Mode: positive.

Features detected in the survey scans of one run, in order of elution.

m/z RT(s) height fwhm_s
313.275 909 2.9e1 7
494.811 909 2.5e1 6
507.269 909 2.6e1 3
550.531 909 2.3e1 5
620.622 909 1.8e1 4
546.501 909 1.7e1 6
101.965 909 1.3e1 8
101.011 910 4.1e1 30
138.983 910 3.2e1 5
102.127 910 1.7e1 8
715.197 910 1.6e1 5
273.158 910 8.1e0 5
111.333 910 7.1e0 4
637.314 910 1.6e1 4
495.821 910 1.3e1 4
142.993 911 4.2e1 5
141.959 911 3.8e1 4
536.520 911 2.5e1 8
524.505 911 2.5e1 4
338.348 911 2.3e1 4
548.517 911 2.2e1 7
113.516 911 1.7e1 8
528.546 911 9.5e0 5
110.520 911 9.1e0 5
295.896 911 9.1e0 4
622.616 911 2.8e1 4
117.967 911 2.3e1 8
552.543 911 2.2e1 6
602.560 911 1.3e1 4
621.603 911 1.0e1 4
111.283 911 6.1e0 11
114.016 912 3.2e1 20
674.670 912 1.5e1 5
497.488 912 1.3e1 5
314.910 912 1.1e1 4
136.025 912 1.0e1 6
215.887 912 8.1e0 3
101.508 912 4.3e1 44
510.505 912 2.4e1 7
110.927 912 7.9e0 5
142.987 913 3.8e1 4
538.536 913 2.8e1 8
512.514 913 1.9e1 4
518.466 913 1.8e1 5
718.714 913 7.1e0 4
138.980 913 3.2e1 8
564.549 913 2.8e1 7
188.979 914 1.5e1 5
526.425 914 1.4e1 3
109.524 914 1.1e1 5
500.523 914 7.1e0 4
146.984 914 2.8e1 10
634.637 914 2.7e1 9
522.499 914 2.6e1 3
313.911 914 2.2e1 5
526.544 914 1.9e1 4
453.784 915 4.2e1 3
580.592 915 2.4e1 4
582.593 915 2.1e1 7
111.696 915 1.8e1 4
103.958 915 1.7e1 6
539.547 915 1.1e1 3
182.190 915 1.0e1 5
597.602 915 7.1e0 8
589.536 915 4.1e0 4
520.494 915 2.1e1 7
586.527 915 1.3e1 3
102.088 915 7.1e0 5
494.812 916 2.8e1 8
596.610 916 2.0e1 7
704.710 916 1.2e1 4
105.956 916 9.1e0 3
338.344 916 3.0e1 2
590.569 916 2.7e1 4
113.968 916 2.2e1 3
256.914 916 2.2e1 2
494.471 916 1.9e1 11
258.905 916 1.8e1 4
156.994 916 1.7e1 7
663.464 916 1.0e1 5
286.907 917 2.6e1 12
634.617 917 2.1e1 4
630.602 917 1.7e1 3
660.642 917 1.5e1 5
609.603 917 1.4e1 4
686.654 917 1.2e1 3
633.635 917 8.6e0 3
149.023 917 6.1e0 4
546.510 917 2.0e1 3
670.637 917 1.0e1 5
534.502 918 3.5e1 5
590.553 918 2.2e1 3
554.567 918 2.2e1 4
313.265 918 1.7e1 6
185.988 918 1.4e1 5
698.655 918 7.1e0 5
682.617 918 6.1e0 5
602.569 918 3.0e1 4
652.683 918 1.6e1 8
686.666 918 8.1e0 5
524.523 919 2.8e1 4
117.963 919 2.5e1 10
136.023 919 7.3e0 4
113.516 920 1.9e1 9
102.510 920 1.5e1 4
125.972 920 1.3e1 6
506.471 920 1.8e1 8
101.965 920 1.3e1 7
637.271 920 9.1e0 4
653.685 920 7.7e0 3
522.507 921 3.3e1 14
578.565 921 3.2e1 6
496.477 921 2.1e1 4
595.610 921 1.4e1 5
644.619 921 1.2e1 9
111.472 921 9.1e0 4
157.087 921 7.4e0 3
482.454 921 2.0e1 5
574.532 921 1.8e1 3
674.645 921 1.4e1 4
167.986 921 1.4e1 7
468.454 921 1.2e1 7
670.618 921 1.1e1 4
590.575 922 2.9e1 6
548.528 922 2.9e1 4
568.579 922 2.0e1 7
563.530 922 1.7e1 6
508.483 922 2.8e1 3
622.638 922 2.1e1 3
642.596 923 1.1e1 5
668.605 923 1.0e1 6
453.796 923 2.9e1 5
589.560 923 1.7e1 2
504.462 923 1.3e1 4
495.484 923 7.1e0 6
241.887 924 2.8e1 6
634.621 924 2.5e1 3
512.509 924 2.4e1 5
650.652 924 2.3e1 3
454.779 924 8.1e0 4
492.458 924 1.7e1 5
313.272 924 1.7e1 4
672.628 924 1.3e1 5
338.342 925 3.6e1 8
652.654 925 2.3e1 5
537.532 925 1.9e1 3
484.491 925 1.7e1 10
667.699 925 7.1e0 4
621.620 925 2.2e1 5
103.960 925 2.0e1 17
109.520 925 1.1e1 12
554.570 926 2.5e1 5
102.128 926 2.0e1 11
600.527 926 1.2e1 5
215.901 926 8.1e0 4
538.538 926 3.4e1 9
622.627 926 2.9e1 5
602.559 926 2.3e1 4
550.534 927 3.9e1 5
540.541 927 2.9e1 6
646.631 927 2.1e1 5
663.647 927 1.8e1 5
533.491 927 1.5e1 6
287.909 927 7.1e0 3
507.277 927 1.8e1 3
149.024 927 1.3e1 4
536.511 928 3.2e1 5
608.605 928 2.9e1 5
546.507 928 1.9e1 5
523.499 928 1.9e1 3
636.638 928 1.8e1 4
528.542 928 1.8e1 3
183.970 928 1.3e1 4
145.953 928 3.9e1 4
494.824 928 1.8e1 4
603.584 928 9.6e0 5
530.453 928 7.1e0 5
524.514 929 4.1e1 15
551.551 929 2.3e1 4
927.254 929 1.7e1 6
509.480 929 1.1e1 3
100.956 930 2.0e1 4
665.677 930 1.7e1 7
112.084 930 1.3e1 8
645.620 930 1.3e1 5
102.510 930 1.1e1 10
562.546 930 3.1e1 7
644.604 930 2.0e1 5
635.615 930 1.5e1 5
659.283 930 7.1e0 5
658.615 931 1.9e1 6
217.106 931 1.1e1 5
136.024 931 1.1e1 4
564.553 931 4.3e1 8
538.525 931 4.3e1 5
245.884 931 4.3e1 7
552.553 931 4.2e1 8
565.550 931 2.8e1 6
511.498 931 1.8e1 8
100.086 931 7.3e0 4
